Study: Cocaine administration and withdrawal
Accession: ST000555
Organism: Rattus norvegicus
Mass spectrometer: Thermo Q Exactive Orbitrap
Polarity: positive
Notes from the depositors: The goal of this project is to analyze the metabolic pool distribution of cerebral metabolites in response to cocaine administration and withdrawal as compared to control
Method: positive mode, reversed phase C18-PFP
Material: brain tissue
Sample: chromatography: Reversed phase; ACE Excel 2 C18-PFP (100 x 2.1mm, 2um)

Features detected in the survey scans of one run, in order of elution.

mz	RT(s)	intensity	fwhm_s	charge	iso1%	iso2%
928.1	201	5.3e4	4	-	-	-
839.6	201	5.2e4	4	-	-	-
913.4	201	5.1e4	5	-	-	-
753.6	201	4.9e4	4	-	-	-
715.1	201	4.9e4	4	-	-	-
754.8	201	4.8e4	4	-	-	-
883.7	201	4.6e4	5	-	-	-
595.4	201	4.1e4	3	-	-	-
923.5	201	4.1e4	3	-	-	-
910.1	201	4.1e4	12	-	-	-
738.6	201	4.0e4	2	-	-	-
374.2	202	1.6e5	2	1	28	17
955.4	202	1.1e5	3	1	61	-
645.2	202	1.1e5	3	-	-	-
762.0	202	9.7e4	4	-	-	-
966.7	202	8.6e4	2	-	-	-
900.2	202	7.5e4	2	-	-	-
800.3	202	7.2e4	3	-	-	-
859.8	202	7.1e4	3	-	-	-
827.9	202	6.6e4	2	1	71	-
746.6	202	6.4e4	2	1	42	-
838.2	202	5.9e4	4	-	-	-
873.0	202	5.7e4	6	1	87	-
639.3	202	5.6e4	3	-	-	-
875.9	202	5.4e4	3	-	-	-
802.2	202	5.0e4	5	1	82	-
799.5	202	4.8e4	2	-	-	-
958.4	202	4.5e4	2	-	-	-
716.9	202	4.4e4	2	-	-	-
810.4	202	4.3e4	2	-	-	-
878.8	202	4.1e4	7	-	-	-
907.2	202	4.0e4	3	-	-	-
313.3	202	1.5e5	2	1	29	20
636.3	202	1.2e5	3	-	-	-
751.2	202	1.1e5	3	-	-	-
735.5	202	9.6e4	4	-	-	-
694.8	202	6.2e4	3	-	-	-
842.9	202	6.0e4	10	-	-	-
940.6	202	5.6e4	5	-	-	-
809.0	202	5.5e4	5	-	-	-
584.5	202	5.5e4	2	-	-	-
912.3	202	5.4e4	4	-	-	-
909.6	202	5.3e4	5	-	-	-
893.0	202	5.1e4	3	-	-	-
948.0	202	4.7e4	5	-	-	-
980.8	202	4.4e4	2	-	-	-
964.5	202	4.1e4	4	-	-	-
858.2	202	4.1e4	2	-	-	-
760.1	203	8.3e4	2	-	-	-
657.4	203	6.7e4	2	-	-	-
804.8	203	5.4e4	3	-	-	-
679.9	203	5.2e4	3	-	-	-
848.5	203	4.7e4	4	-	-	-
976.6	203	4.5e4	3	-	-	-
859.3	203	4.5e4	5	-	-	-
688.3	203	4.4e4	5	-	-	-
929.2	203	4.0e4	5	-	-	-
184.2	203	1.2e5	2	-	-	-
853.8	203	6.5e4	2	-	-	-
798.4	203	5.6e4	5	-	-	-
779.4	203	5.1e4	4	-	-	-
881.8	203	4.8e4	6	-	-	-
886.2	203	4.2e4	3	-	-	-
862.8	203	4.2e4	2	1	72	-
159.2	203	4.2e4	35	-	-	-
765.4	203	4.2e4	5	-	-	-
941.2	204	1.7e5	3	1	30	-
939.2	204	1.1e5	2	-	-	-
546.9	204	8.0e4	2	-	-	-
916.2	204	7.0e4	7	-	-	-
963.3	204	6.2e4	1	-	-	-
817.0	204	5.9e4	3	-	-	-
244.1	204	5.8e4	2	-	-	-
791.1	204	5.1e4	2	-	-	-
825.9	204	4.0e4	7	-	-	-
801.2	204	1.1e5	3	-	-	-
606.3	204	9.5e4	2	-	-	-
895.9	204	5.9e4	5	-	-	-
888.1	204	5.8e4	5	1	56	-
901.6	204	5.5e4	4	-	-	-
889.6	204	5.2e4	3	-	-	-
956.9	204	4.4e4	2	-	-	-
263.9	204	1.3e5	2	-	-	-
792.0	204	1.3e5	2	1	44	-
377.2	204	6.2e4	3	-	-	-
104.2	204	4.3e4	137	-	-	-
982.7	204	4.3e4	9	-	-	-
636.7	204	4.1e4	4	-	-	-
784.4	205	1.6e5	3	-	-	-
901.2	205	1.1e5	5	1	34	-
724.4	205	6.4e4	5	-	-	-
721.1	205	5.7e4	2	-	-	-
747.0	205	5.7e4	6	-	-	-
785.8	205	5.6e4	6	-	-	-
726.4	205	5.0e4	3	-	-	-
372.4	205	5.0e4	2	1	28	-
723.5	205	5.0e4	4	-	-	-
828.7	205	4.9e4	3	-	-	-
818.0	205	1.1e5	3	-	-	-
952.6	205	1.1e5	2	-	-	-
944.9	205	6.3e4	3	-	-	-
902.8	205	5.6e4	2	-	-	-
794.2	205	5.3e4	6	-	-	-
675.9	205	5.2e4	2	1	66	-
831.2	205	5.1e4	3	-	-	-
475.5	206	1.7e5	2	1	23	-
469.3	206	1.2e5	2	-	-	-
890.7	206	6.7e4	2	1	43	-
860.3	206	6.5e4	7	-	-	-
877.4	206	5.2e4	4	-	-	-
922.2	206	4.3e4	2	-	-	-
897.0	206	4.3e4	5	-	-	-
543.7	206	4.2e4	3	1	56	-
208.2	206	5.5e4	2	-	-	-
891.3	206	5.4e4	4	-	-	-
721.9	206	4.2e4	3	-	-	-
622.0	206	5.9e4	3	1	45	-
661.0	206	4.7e4	2	-	-	-
733.4	207	1.4e5	2	-	-	-
725.8	207	1.1e5	7	1	33	-
130.2	207	9.7e4	2	-	-	-
258.2	207	5.4e4	3	-	-	-
904.3	207	4.2e4	2	-	-	-
174.2	207	3.9e4	14	-	-	-
652.3	207	1.7e5	2	1	40	-
732.4	207	1.4e5	2	-	-	-
166.2	207	1.1e5	2	-	-	-
698.0	207	8.0e4	4	-	-	-
736.6	207	7.1e4	4	-	-	-
880.8	207	5.2e4	4	-	-	-
934.7	207	3.9e4	6	-	-	-
447.0	208	7.8e4	3	-	-	-
842.7	208	6.8e4	2	-	-	-
690.9	208	5.2e4	4	-	-	-
426.2	208	4.9e4	3	-	-	-
803.9	208	4.8e4	4	-	-	-
670.6	208	4.7e4	2	-	-	-
896.6	208	4.5e4	5	1	80	-
858.4	208	4.4e4	4	-	-	-
705.0	208	4.1e4	5	-	-	-
622.3	208	4.1e4	5	-	-	-
448.8	208	1.0e5	3	-	-	-
793.8	208	1.0e5	2	-	-	-
598.9	208	1.0e5	2	1	36	-
711.3	208	9.2e4	3	-	-	-
717.0	208	9.2e4	3	1	49	-
604.9	208	9.0e4	2	-	-	-
725.3	208	8.7e4	5	-	-	-
270.1	208	8.7e4	2	-	-	-
606.9	208	8.6e4	2	-	-	-
874.5	208	8.3e4	1	-	-	-
774.1	208	7.6e4	2	-	-	-
754.5	208	7.4e4	3	1	50	-
746.3	208	7.2e4	5	1	74	-
449.8	208	6.9e4	2	1	27	-
724.6	208	6.9e4	2	-	-	-
805.8	208	6.5e4	4	-	-	-
977.8	208	6.2e4	4	1	49	-
997.6	208	6.1e4	4	-	-	-
709.3	208	5.8e4	5	-	-	-
816.1	208	5.7e4	2	1	75	-
907.8	208	5.4e4	3	-	-	-
760.6	208	5.4e4	3	-	-	-
425.2	208	5.3e4	3	-	-	-
744.7	208	5.0e4	2	-	-	-
313.1	208	5.0e4	4	-	-	-
730.8	208	5.0e4	6	-	-	-
815.1	208	4.7e4	4	-	-	-
796.0	208	4.7e4	4	-	-	-
610.5	208	4.5e4	4	-	-	-
332.1	208	4.5e4	2	-	-	-
830.6	208	4.3e4	4	-	-	-
731.8	208	4.1e4	3	-	-	-
427.3	208	4.0e4	3	-	-	-
771.6	208	4.0e4	4	-	-	-
849.7	208	1.7e5	2	-	-	-
376.9	208	1.4e5	2	-	-	-
597.9	208	1.3e5	3	-	-	-
136.2	208	1.3e5	3	-	-	-
602.8	208	1.3e5	2	-	-	-
134.2	208	1.2e5	2	-	-	-
647.3	208	1.1e5	2	-	-	-
376.0	208	1.1e5	2	-	-	-
382.2	208	1.1e5	2	-	-	-
757.3	208	9.5e4	2	-	-	-
883.1	208	9.0e4	2	-	-	-
312.0	208	8.2e4	2	-	-	-
133.2	208	8.2e4	2	-	-	-
152.2	208	8.2e4	4	-	-	-
605.9	208	8.0e4	2	-	-	-
815.6	208	7.9e4	4	-	-	-
103.2	208	7.6e4	16	-	-	-
330.9	208	6.9e4	2	-	-	-
616.1	208	6.1e4	2	-	-	-
580.2	208	6.0e4	2	-	-	-
966.1	208	5.8e4	3	-	-	-
778.7	208	5.7e4	4	-	-	-
415.2	208	5.4e4	2	-	-	-
601.5	208	5.3e4	2	-	-	-
977.3	208	5.3e4	5	-	-	-
